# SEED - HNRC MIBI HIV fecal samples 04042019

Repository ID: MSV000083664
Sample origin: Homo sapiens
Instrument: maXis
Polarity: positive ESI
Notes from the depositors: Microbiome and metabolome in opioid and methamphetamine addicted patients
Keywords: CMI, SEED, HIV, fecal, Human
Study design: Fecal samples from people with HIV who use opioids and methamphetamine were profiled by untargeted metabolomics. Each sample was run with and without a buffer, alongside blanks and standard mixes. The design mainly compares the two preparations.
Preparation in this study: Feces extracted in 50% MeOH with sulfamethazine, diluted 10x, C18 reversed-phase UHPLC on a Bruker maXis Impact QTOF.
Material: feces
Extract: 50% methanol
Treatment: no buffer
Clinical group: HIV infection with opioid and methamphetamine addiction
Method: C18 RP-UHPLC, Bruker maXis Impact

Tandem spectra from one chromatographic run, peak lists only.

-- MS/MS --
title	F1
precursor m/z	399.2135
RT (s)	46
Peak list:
> 267.169   100
> 190.084   16
> 225.121   13
> 145.061   9
> 208.096   8
> 268.176   8
> 397.193   6
> 164.072   5
> 116.112   4

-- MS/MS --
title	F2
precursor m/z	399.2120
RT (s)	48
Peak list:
> 267.171   100
> 190.085   27
> 225.123   13
> 268.173   13
> 145.065   12
> 208.097   7
> 279.078   7
> 226.125   7
> 323.158   6
> 164.067   5
> 191.089   5
> 140.082   5

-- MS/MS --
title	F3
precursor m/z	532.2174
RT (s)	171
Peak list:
> 473.144   100
> 474.147   26
> 275.091   13
> 532.216   10
> 265.084   6
> 342.111   5
> 475.150   5

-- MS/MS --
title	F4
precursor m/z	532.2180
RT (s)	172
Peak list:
> 473.144   100
> 474.149   30
> 275.091   13
> 532.219   8
> 265.085   6
> 297.113   6
> 475.150   5
> 293.080   5
> 342.111   5
> 325.104   4
> 231.064   4

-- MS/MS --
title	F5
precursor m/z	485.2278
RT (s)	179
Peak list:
> 423.227   100
> 180.101   28
> 295.154   27
> 424.232   26
> 363.206   21
> 350.202   13
> 408.210   13
> 316.176   13
> 294.148   12
> 244.133   10
> 181.106   10
> 467.224   9
> 317.183   9
> 329.189   9
> 182.117   9
> 296.162   8
> 298.142   8
> 439.225   7
> 110.071   6
> 405.221   5
> 364.212   5
> 257.164   5

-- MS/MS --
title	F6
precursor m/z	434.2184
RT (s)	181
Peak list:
> 421.214   100
> 155.116   41
> 251.069   36
> 293.080   18
> 364.155   16
> 422.212   16
> 420.227   15
> 225.093   13
> 350.139   13
> 363.167   12
> 183.064   11
> 193.085   10
> 172.143   9
> 250.088   9
> 112.112   8
> 349.155   7
> 292.096   7
> 308.126   7
> 120.079   6
> 129.103   6
> 339.167   6
> 338.179   5

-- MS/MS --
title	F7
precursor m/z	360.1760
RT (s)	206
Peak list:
> 360.175   100
> 86.094   37
> 126.091   33
> 180.101   26
> 199.183   22
> 83.086   19
> 287.147   18
> 120.082   18
> 295.099   17
> 213.107   17
> 331.165   17
> 84.083   17
> 196.126   17
> 357.665   16
> 220.022   16
> 207.055   14
> 175.079   14

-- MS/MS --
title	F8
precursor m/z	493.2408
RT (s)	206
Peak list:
> 493.240   100
> 391.172   33
> 373.160   25
> 475.237   16
> 355.151   12
> 311.162   9
> 285.147   9
> 329.173   8
> 392.174   7
> 374.166   7
> 303.158   7
> 180.100   5
> 405.221   5
> 476.263   4
> 356.156   4
> 187.110   4
> 330.178   3
> 431.241   3
> 120.082   3
> 181.049   3
> 301.108   2
> 304.163   2

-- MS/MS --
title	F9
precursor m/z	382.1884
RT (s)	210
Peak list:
> 382.187   100
> 379.684   14
> 89.058   12
> 305.154   11
> 303.141   10
> 347.170   10
> 99.043   9
> 331.173   8
> 287.150   7
> 120.079   6
> 349.185   6
> 71.050   5
> 357.162   5
> 271.131   5
> 291.113   5
> 309.140   5
> 188.072   4
> 375.208   4
> 380.178   4

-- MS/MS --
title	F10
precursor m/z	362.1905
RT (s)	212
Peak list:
> 362.189   100
> 201.045   39
> 360.218   32
> 133.086   18
> 235.141   13
> 144.077   12
> 166.078   11
> 359.683   10
> 218.113   10
> 202.103   9
> 342.203   8
> 273.084   8

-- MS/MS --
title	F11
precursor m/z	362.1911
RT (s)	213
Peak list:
> 362.189   100
> 201.046   31
> 166.080   27
> 233.082   21
> 133.087   17
> 183.093   15
> 178.088   15
> 95.083   14
> 303.107   14
> 107.047   13

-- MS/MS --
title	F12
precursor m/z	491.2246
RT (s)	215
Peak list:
> 491.222   100
> 371.146   18
> 180.101   15
> 120.079   10
> 116.069   9
> 159.093   8
> 126.091   7
> 389.150   6
> 225.109   6
> 306.143   5
> 473.205   5
> 137.063   5
> 372.157   5
> 475.229   5
> 286.110   5
> 136.074   5
> 432.138   5
> 287.103   5

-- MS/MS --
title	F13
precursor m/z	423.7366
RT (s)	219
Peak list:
> 180.101   100
> 150.089   24
> 181.102   14
> 303.139   9
> 128.070   9
> 216.101   9
> 305.154   9
> 120.081   8
> 133.084   8
> 126.086   8
> 339.031   8
> 349.183   8
> 261.154   7
> 86.094   7
> 270.118   7
> 69.032   7
> 287.148   7
> 363.137   6

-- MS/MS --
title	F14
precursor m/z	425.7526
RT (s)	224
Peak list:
> 120.081   100
> 180.101   83
> 177.110   64
> 89.059   59
> 424.198   54
> 423.237   37
> 167.102   32
> 192.099   30
> 166.089   28
> 332.164   28
> 233.165   27
> 295.172   27
> 226.085   27
> 144.078   26
> 345.154   26
> 424.131   26

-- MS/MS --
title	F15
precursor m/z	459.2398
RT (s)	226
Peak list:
> 459.236   100
> 180.101   44
> 357.167   30
> 339.157   22
> 358.168   10
> 207.096   8
> 150.061   6
> 181.103   5
> 340.162   5
> 168.103   4
> 305.188   4
> 323.131   4
> 138.090   4
> 157.061   3
> 457.245   3
> 414.304   3
> 213.161   3
> 110.070   2
> 86.095   2
> 133.085   2
> 324.133   2
> 330.177   2

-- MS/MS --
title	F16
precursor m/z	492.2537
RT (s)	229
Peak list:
> 492.253   100
> 180.102   8
> 120.082   4
> 133.084   4
> 185.096   3
> 89.060   3
> 166.082   3
> 347.167   3
> 349.179   3
> 206.083   3
> 419.223   2
> 229.153   2
> 86.096   2
> 233.165   2
> 347.129   2
> 489.250   2
> 214.140   2
> 126.088   2
> 463.248   2
> 198.110   2
> 287.142   2
> 489.743   2

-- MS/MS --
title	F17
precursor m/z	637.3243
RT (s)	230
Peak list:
> 344.173   100
> 637.323   46
> 343.165   34
> 633.840   21
> 634.341   21
> 345.177   19
> 469.256   17
> 512.240   12
> 470.257   8
> 634.841   5

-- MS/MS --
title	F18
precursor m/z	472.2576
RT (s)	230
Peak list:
> 472.257   100
> 345.177   22
> 182.093   20
> 344.175   19
> 180.099   16
> 126.091   16
> 168.102   12
> 469.306   12
> 110.070   11
> 346.174   11
> 136.076   10
> 130.088   9
> 470.219   9
> 207.101   8
> 470.739   8
> 156.077   8
> 84.080   7
> 353.143   7
> 111.043   7
> 371.145   7
> 72.079   6
> 469.263   6

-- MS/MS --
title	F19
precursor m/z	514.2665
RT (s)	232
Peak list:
> 514.267   100
> 236.110   21
> 180.101   12
> 239.125   10
> 89.058   8
> 133.084   7
> 159.090   7
> 355.162   7
> 120.079   7
> 218.088   7
> 285.119   7
> 328.126   7
> 276.103   6
> 205.090   6
> 511.253   6
> 217.106   6
> 353.108   6
> 99.044   6
> 367.153   6
> 359.097   5
> 399.110   5
> 261.099   5

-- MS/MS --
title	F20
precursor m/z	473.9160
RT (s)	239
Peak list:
> 473.914   100
> 180.101   78
> 437.235   53
> 471.913   49
> 346.192   46
> 393.211   44
> 472.241   37
> 349.180   34
> 166.084   33
> 357.167   27
> 133.089   27
> 351.181   26
> 277.093   25
> 107.047   22
> 147.079   21
> 371.155   19
> 255.143   19
> 471.254   19
> 169.098   19
> 383.210   18
> 167.081   18
> 471.210   17

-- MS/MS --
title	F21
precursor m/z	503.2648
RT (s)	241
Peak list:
> 503.262   100
> 501.258   3
> 481.261   3
> 89.059   2
> 437.236   2
> 133.084   2
> 361.137   2
> 393.209   2
> 305.155   1
> 233.071   1
> 501.595   1
> 180.098   1
> 349.181   1
> 485.250   1
> 189.044   1
> 261.129   1
> 482.261   1
> 277.096   1
> 177.112   1
> 438.242   1
> 459.220   1
> 126.090   1

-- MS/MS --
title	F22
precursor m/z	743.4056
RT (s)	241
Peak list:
> 743.404   100
> 740.396   9
> 740.896   7
> 133.085   5
> 89.059   3
> 741.402   3
> 177.110   2
> 393.211   2
> 481.257   2
> 437.234   1
> 525.290   1
> 305.156   1
> 349.182   1
> 569.316   1
> 741.901   1
> 261.132   1
> 137.059   1
> 87.043   1
> 482.262   1
> 217.105   1
> 419.227   1
> 613.346   1

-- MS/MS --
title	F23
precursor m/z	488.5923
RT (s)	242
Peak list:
> 345.145   100
> 474.356   31
> 393.207   29
> 481.259   28
> 133.084   25
> 180.100   22
> 488.593   19
> 349.184   18
> 437.230   18
> 177.112   15
> 346.141   15
> 486.322   12
> 89.059   12
> 126.092   11
> 363.162   10
> 261.127   8
> 285.124   8
> 277.093   7
> 475.360   7
> 333.142   7
> 470.230   7
> 331.133   7

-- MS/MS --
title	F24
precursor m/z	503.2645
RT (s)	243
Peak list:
> 503.261   100
> 481.263   5
> 437.239   5
> 501.253   5
> 393.209   4
> 89.058   4
> 133.084   3
> 261.130   3
> 349.183   3
> 361.138   2
> 305.153   2
> 177.113   2
> 482.271   2
> 180.101   2
> 485.248   2
> 501.594   2
> 194.082   1
> 277.093   1
> 126.091   1
> 343.182   1
> 233.071   1
> 287.151   1

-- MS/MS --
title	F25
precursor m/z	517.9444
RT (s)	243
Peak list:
> 517.941   100
> 515.933   25
> 481.262   19
> 437.236   18
> 516.268   18
> 393.205   14
> 89.058   11
> 349.182   11
> 180.099   10
> 133.085   8
> 305.159   8
> 233.070   7
> 261.131   7
> 438.236   6
> 394.216   4
> 217.101   4
> 515.295   3
> 189.041   3
> 482.261   3
> 435.226   3
> 168.101   3
> 463.251   3

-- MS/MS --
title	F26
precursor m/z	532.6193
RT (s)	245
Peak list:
> 532.615   100
> 530.609   22
> 525.286   21
> 481.262   19
> 530.943   16
> 393.207   15
> 437.234   15
> 133.086   14
> 89.058   11
> 305.157   11
> 236.108   9
> 349.180   9
> 261.131   5
> 177.113   5
> 180.100   5
> 482.270   5
> 87.043   5
> 526.297   4
> 217.104   4
> 438.240   4
> 233.066   3
> 144.078   3

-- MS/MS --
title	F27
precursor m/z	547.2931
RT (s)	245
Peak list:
> 547.290   100
> 505.278   28
> 481.260   23
> 525.286   21
> 437.236   20
> 545.285   17
> 545.617   17
> 133.085   15
> 180.101   15
> 393.207   14
> 349.186   13
> 89.060   11
> 261.130   9
> 503.260   8
> 177.110   8
> 305.156   8
> 482.266   7
> 438.244   7
> 506.282   6
> 111.042   5
> 526.290   5
> 217.104   5

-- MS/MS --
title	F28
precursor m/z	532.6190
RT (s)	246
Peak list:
> 532.616   100
> 481.261   46
> 133.085   37
> 437.238   35
> 525.285   34
> 89.058   26
> 349.183   25
> 305.157   24
> 530.611   22
> 530.943   20
> 393.206   17
> 180.101   16
> 236.108   14
> 107.049   12
> 301.153   11
> 526.289   10
> 217.104   9
> 130.063   9
> 87.042   8
> 144.078   8
> 482.262   7
> 261.134   7

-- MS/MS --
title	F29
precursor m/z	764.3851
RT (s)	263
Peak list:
> 764.388   100
> 762.362   18
> 399.189   18
> 639.304   17
> 315.167   9
> 470.191   7
> 617.310   7
> 640.309   6
> 618.334   6
> 439.184   5
> 595.311   5
> 470.256   5
> 303.130   5
> 381.174   4
> 347.126   4
> 721.410   4
> 283.110   4
> 343.160   4
> 720.398   4
> 621.294   4
> 596.358   3
> 514.216   3

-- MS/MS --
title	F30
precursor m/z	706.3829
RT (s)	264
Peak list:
> 706.382   100
> 581.298   24
> 180.102   14
> 582.297   11
> 703.379   6
> 595.346   5
> 439.180   5
> 456.217   5
> 289.121   5
> 168.098   4
> 343.169   4
> 525.294   4
> 688.372   3
> 470.269   3
> 704.404   3
> 400.217   3
> 410.210   3
> 349.175   3
> 583.310   3
> 507.269   3
> 564.279   3
> 468.256   3

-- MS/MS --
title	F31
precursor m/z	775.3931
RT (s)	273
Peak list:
> 296.128   100
> 411.226   99
> 286.143   84
> 303.170   72
> 595.347   63
> 412.231   40
> 470.263   37
> 297.132   24
> 268.132   22
> 596.348   20
> 287.146   19
> 304.172   16
> 471.269   12
> 593.336   12
> 340.116   11
> 226.122   9
> 358.127   8
> 393.216   8
> 180.101   7
> 344.176   7
> 293.187   7
> 468.248   7

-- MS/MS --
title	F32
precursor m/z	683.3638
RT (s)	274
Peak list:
> 266.101   100
> 303.170   38
> 194.117   35
> 204.102   23
> 319.201   19
> 391.186   15
> 267.105   14
> 220.096   11
> 192.101   8
> 304.173   6
> 126.090   6
> 329.186   6
> 293.185   5
> 470.262   5
> 195.121   5
> 595.347   5

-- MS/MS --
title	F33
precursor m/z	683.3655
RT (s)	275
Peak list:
> 266.102   100
> 303.170   40
> 194.117   36
> 204.101   20
> 391.187   17
> 319.200   16
> 267.104   15
> 220.096   14
> 192.101   11
> 293.185   9
> 304.170   6
> 320.205   5
> 268.116   5
> 195.119   5
> 345.180   5
> 595.351   5
> 248.091   5
> 470.264   4
> 168.101   4
> 126.089   4
> 392.187   4
> 176.106   4

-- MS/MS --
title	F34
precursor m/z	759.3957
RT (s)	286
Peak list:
> 395.232   100
> 270.148   89
> 303.170   86
> 280.132   76
> 595.348   45
> 396.235   35
> 470.264   34
> 252.138   23
> 281.137   18
> 596.354   17
> 271.149   15
> 304.173   14
> 405.216   14
> 342.134   13
> 210.127   12
> 345.184   10
> 335.211   10
> 377.222   10
> 471.270   10
> 597.351   7
> 572.310   6
> 344.173   6

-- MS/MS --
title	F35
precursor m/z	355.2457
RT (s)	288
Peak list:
> 355.245   100
> 161.129   11
> 145.103   7
> 147.117   7
> 105.069   6
> 227.146   5

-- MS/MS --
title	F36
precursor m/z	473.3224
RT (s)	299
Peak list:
> 473.325   100
> 454.290   10
> 471.302   9
> 247.134   4
> 84.079   4
> 335.197   3
> 250.181   3
> 217.157   3
> 414.340   3
> 109.102   2
> 471.261   2

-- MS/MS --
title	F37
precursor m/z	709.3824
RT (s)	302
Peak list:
> 292.117   100
> 595.350   30
> 293.122   22
> 470.269   20
> 596.352   18
> 417.203   11
> 345.177   9
> 471.269   6
> 418.208   5

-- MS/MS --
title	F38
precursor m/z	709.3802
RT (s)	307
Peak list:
> 595.348   100
> 470.268   62
> 596.351   35
> 292.117   31
> 471.266   16
> 345.182   10
> 593.326   7
> 181.105   6
> 417.198   5
> 597.357   5
> 594.339   5
> 180.101   4
> 582.249   4

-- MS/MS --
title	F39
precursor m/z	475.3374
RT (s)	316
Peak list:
> 475.340   100
> 473.319   13
> 472.297   6
> 457.296   3
> 149.132   3
> 431.247   3
> 326.136   3
> 161.129   3
> 109.096   2
> 143.086   2

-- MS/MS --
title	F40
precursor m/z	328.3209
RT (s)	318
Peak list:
> 328.321   100
> 188.164   14
> 186.221   13
> 180.100   4

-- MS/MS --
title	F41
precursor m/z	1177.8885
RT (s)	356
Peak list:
> 357.279   100
> 358.282   25
> 375.289   18
> 785.593   14
> 786.597   8
> 339.269   6
> 376.292   4

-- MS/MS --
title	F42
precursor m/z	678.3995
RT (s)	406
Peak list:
> 412.285   100
> 337.252   62
> 413.287   30
> 319.242   26
> 338.256   19
> 227.179   14
> 227.143   13
> 209.134   12
> 158.082   10
> 414.289   8
> 213.163   8
> 320.245   8
> 211.147   6
> 229.153   5
> 159.116   5
> 199.147   4

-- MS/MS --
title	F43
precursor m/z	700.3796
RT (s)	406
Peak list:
> 470.287   100
> 700.381   70
> 471.292   14

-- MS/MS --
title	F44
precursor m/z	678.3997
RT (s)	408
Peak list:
> 412.283   100
> 337.251   47
> 413.288   28
> 319.242   23
> 227.143   20
> 338.255   14
> 301.141   13
> 158.081   12
> 209.130   12
> 227.181   8
> 320.247   8
> 213.165   7
> 430.296   6
> 414.288   6
> 229.157   5
> 263.241   5
> 199.149   5
> 241.161   4

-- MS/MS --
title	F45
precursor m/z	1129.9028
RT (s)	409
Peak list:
> 359.294   100
> 360.297   26
> 341.284   14
> 323.273   5

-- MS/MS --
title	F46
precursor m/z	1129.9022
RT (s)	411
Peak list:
> 359.294   100
> 360.297   25
> 341.284   13
> 323.273   4

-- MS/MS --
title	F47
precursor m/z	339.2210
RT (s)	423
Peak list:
> 321.209   100
> 339.222   80
> 322.216   13
> 83.086   5

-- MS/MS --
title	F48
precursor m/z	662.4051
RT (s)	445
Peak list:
> 414.300   100
> 339.266   42
> 415.304   39
> 201.163   31
> 321.255   14
> 175.147   13
> 252.158   9
> 149.130   8
> 292.189   7
> 257.190   7
> 158.080   7
> 185.094   7
> 189.164   6
> 340.267   6
> 177.127   6
> 147.115   6
> 161.132   6
> 215.179   5
> 238.145   5
> 185.134   4
> 322.259   4
> 203.180   4

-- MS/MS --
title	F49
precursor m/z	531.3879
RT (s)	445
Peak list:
> 531.389   100
> 529.353   7
> 128.954   5
> 322.929   4

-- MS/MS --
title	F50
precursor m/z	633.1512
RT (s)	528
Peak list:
> 633.150   100
> 357.066   4
> 356.069   3
> 223.064   2
> 329.240   2
> 301.064   2
> 268.995   2
> 225.062   2
> 355.070   2
> 224.066   1
> 299.065   1
> 345.121   1
> 341.021   1
> 73.045   1
> 281.049   1
> 283.051   1
> 285.013   1
> 630.467   1
> 207.031   1
> 266.997   1
> 302.063   1
> 147.065   1

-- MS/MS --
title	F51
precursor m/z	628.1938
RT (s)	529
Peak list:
> 355.069   100
> 223.061   68
> 267.000   36
> 356.068   35
> 371.103   28
> 281.048   26
> 359.029   22
> 285.008   22
> 372.106   19
> 225.044   18
> 341.012   15
> 207.036   15
> 224.067   15
> 299.063   13
> 357.063   13
> 429.086   12
> 226.046   9
> 342.014   9
> 333.123   8
> 373.102   8
> 625.029   8
> 625.390   7

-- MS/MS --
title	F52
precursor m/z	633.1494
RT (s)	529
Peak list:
> 633.148   100
> 333.120   13
> 357.064   11
> 223.062   5
> 345.115   5
> 334.123   4
> 224.063   4
> 184.895   4
> 355.069   4
> 356.075   4
> 299.060   4
> 329.235   3
> 225.060   3
> 281.048   3
> 285.005   3

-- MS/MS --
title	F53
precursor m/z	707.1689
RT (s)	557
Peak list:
> 707.170   100
> 355.072   4
> 357.066   4
> 284.818   3
> 225.060   3
> 300.062   3
> 341.018   2
> 140.069   2
> 223.061   2

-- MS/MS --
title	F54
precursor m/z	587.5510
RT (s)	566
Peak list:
> 587.547   100
> 184.888   11

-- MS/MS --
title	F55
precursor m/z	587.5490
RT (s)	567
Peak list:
> 587.549   100
> 184.889   5
> 558.027   3
> 346.788   2

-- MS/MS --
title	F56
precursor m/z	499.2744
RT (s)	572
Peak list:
> 499.274   100
> 184.888   15
> 242.847   8
> 236.060   5

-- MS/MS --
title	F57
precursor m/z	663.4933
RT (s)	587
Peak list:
> 663.495   100
> 421.266   18
> 576.464   13
> 284.810   7
> 128.031   6
> 184.889   6
> 353.269   5

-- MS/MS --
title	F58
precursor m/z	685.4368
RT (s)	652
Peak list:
> 685.437   100
